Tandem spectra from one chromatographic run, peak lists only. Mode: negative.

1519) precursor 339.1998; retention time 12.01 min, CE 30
97.0314 [3]
160.2085 [2]
195.0252 [2]
257.2387 [6]
281.2499 [2]
297.9022 [2]
339.2000 [100]

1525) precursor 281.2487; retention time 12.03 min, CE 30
281.2487 [100]
281.3121 [1]

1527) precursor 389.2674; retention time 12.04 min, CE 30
59.0137 [11]
105.0172 [12]
283.2646 [12]
307.2644 [100]
307.3009 [4]
345.2804 [3]
389.2676 [19]

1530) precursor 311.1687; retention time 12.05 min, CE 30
97.0292 [2]
144.9030 [1]
183.0125 [4]
290.1167 [1]
311.1688 [100]

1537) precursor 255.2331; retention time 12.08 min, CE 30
72.2728 [1]
255.2332 [100]

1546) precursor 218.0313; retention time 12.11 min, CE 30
55.0362 [2]
59.0138 [3]
86.0102 [2]
87.0066 [2]
97.0295 [7]
121.0289 [2]
128.8388 [2]
130.0171 [2]
158.0117 [3]
218.0313 [100]

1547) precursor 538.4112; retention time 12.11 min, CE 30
54.9520 [3]
97.0300 [7]
99.0089 [100]
284.7353 [3]

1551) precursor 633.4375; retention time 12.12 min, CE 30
59.0138 [100]
69.9584 [5]
97.0308 [10]
240.0008 [5]
407.2408 [5]
544.7953 [5]
606.8954 [6]

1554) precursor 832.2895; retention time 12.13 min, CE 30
59.0137 [100]
76.9098 [7]
97.0296 [21]
213.0729 [7]
238.8593 [7]
282.2803 [24]
449.2055 [9]
469.3566 [8]
504.9547 [10]
532.7305 [9]
780.8365 [8]

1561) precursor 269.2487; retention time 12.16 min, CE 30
59.0138 [2]
69.9177 [1]
97.0311 [3]
215.9108 [1]
269.2487 [100]

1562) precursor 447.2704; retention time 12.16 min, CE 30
59.0137 [34]
97.0300 [2]
141.0171 [27]
283.2644 [100]
365.2675 [59]

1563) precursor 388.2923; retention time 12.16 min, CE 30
97.0293 [3]
103.0245 [2]
104.0210 [100]
283.2645 [80]
284.2679 [4]

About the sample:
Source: Mus musculus
Instrument: Thermo Q Exactive Plus Orbitrap
Material: Neuro2A cells
Time: 48 hours after transfection
Method: negative ionization, reversed phase lipidomics
Strain: N2A Piezo1 knockout cell line
Sample: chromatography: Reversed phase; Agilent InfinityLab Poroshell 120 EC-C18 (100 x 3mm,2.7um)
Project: Analysis of lipid profiles of N2A-Pz1-KO cells expressing tdTOMATO-vector (mock), TMEM120A, or TMEM120B
